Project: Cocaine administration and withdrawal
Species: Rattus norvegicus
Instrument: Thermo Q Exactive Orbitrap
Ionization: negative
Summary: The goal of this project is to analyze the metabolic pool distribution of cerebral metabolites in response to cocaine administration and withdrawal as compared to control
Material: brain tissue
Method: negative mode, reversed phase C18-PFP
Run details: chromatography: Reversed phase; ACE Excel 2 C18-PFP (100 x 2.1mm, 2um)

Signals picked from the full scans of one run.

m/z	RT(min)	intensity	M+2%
872.8	6.22	1.4e4	-
481.4	6.22	1.4e4	-
992.2	6.22	1.3e4	-
932.7	6.22	1.0e4	-
797.7	6.22	9.8e3	-
712.6	6.22	9.1e3	-
990.1	6.22	8.6e3	-
851.2	6.22	8.2e3	-
381.6	6.22	8.0e3	-
804.7	6.22	7.4e3	-
948.4	6.22	7.3e3	-
814.4	6.22	6.6e3	-
523.6	6.22	6.0e3	-
671.7	6.22	5.9e3	-
980.8	6.23	3.3e4	-
939.3	6.23	3.0e4	-
972.3	6.23	2.2e4	-
928.4	6.23	2.2e4	-
968.2	6.23	1.6e4	-
826.8	6.23	1.3e4	-
961.1	6.23	1.1e4	-
879.4	6.23	1.1e4	-
949.4	6.23	1.0e4	-
843.0	6.23	9.7e3	-
997.5	6.23	8.8e3	-
985.4	6.23	6.8e3	-
815.3	6.23	6.5e3	-
755.7	6.23	6.1e3	-
750.6	6.23	5.7e3	-
898.0	6.24	2.8e4	-
887.3	6.24	2.6e4	-
912.4	6.24	1.9e4	-
993.9	6.24	1.7e4	-
959.4	6.24	1.5e4	-
951.7	6.24	1.5e4	-
339.4	6.24	1.4e4	-
774.2	6.24	1.2e4	-
979.6	6.24	1.1e4	-
950.7	6.24	1.1e4	-
692.6	6.24	1.1e4	26
842.7	6.24	1.1e4	-
963.2	6.24	9.9e3	-
909.4	6.24	9.6e3	-
964.5	6.24	9.2e3	-
953.5	6.24	8.4e3	-
944.6	6.24	8.3e3	-
818.0	6.24	7.6e3	-
977.9	6.24	6.5e3	-
242.8	6.24	6.3e3	-
185.0	6.24	1.7e4	-
228.8	6.24	1.5e4	-
996.1	6.24	1.3e4	-
991.3	6.24	1.1e4	-
949.0	6.24	8.9e3	-
340.4	6.24	8.6e3	-
206.8	6.24	7.6e3	-
778.1	6.24	6.8e3	-
993.1	6.24	5.8e3	-
710.7	6.24	5.7e3	-
633.1	6.24	5.7e3	-
334.7	6.25	2.8e4	-
250.8	6.25	2.5e4	-
145.0	6.25	1.6e4	-
802.6	6.25	9.8e3	-
754.7	6.25	8.2e3	-
498.7	6.25	7.6e3	-
356.7	6.26	3.2e4	-
272.8	6.26	2.3e4	-
824.7	6.26	1.9e4	-
506.9	6.26	1.7e4	-
378.8	6.26	1.2e4	-
189.0	6.26	1.1e4	-
367.6	6.26	9.2e3	-
264.6	6.26	8.7e3	-
454.1	6.26	6.9e3	-
542.8	6.26	6.4e3	-
908.4	6.26	6.3e3	-
696.7	6.26	6.0e3	-
468.8	6.26	5.6e3	-
484.6	6.27	2.7e4	-
440.5	6.27	2.4e4	-
612.8	6.27	1.6e4	-
348.0	6.27	1.4e4	-
370.7	6.27	1.4e4	-
286.9	6.27	1.1e4	-
590.6	6.27	1.1e4	-
416.9	6.27	9.7e3	-
348.8	6.27	8.8e3	-
389.8	6.27	6.9e3	-
418.8	6.27	6.5e3	-
654.8	6.27	5.8e3	-
440.7	6.28	2.0e4	-
167.0	6.28	1.2e4	-
334.1	6.28	8.3e3	-
356.1	6.28	7.0e3	-
436.9	6.28	7.0e3	-
101.0	6.28	1.4e4	-
350.7	6.32	6.8e3	-
266.9	6.35	6.4e3	-
278.9	6.36	5.6e3	-
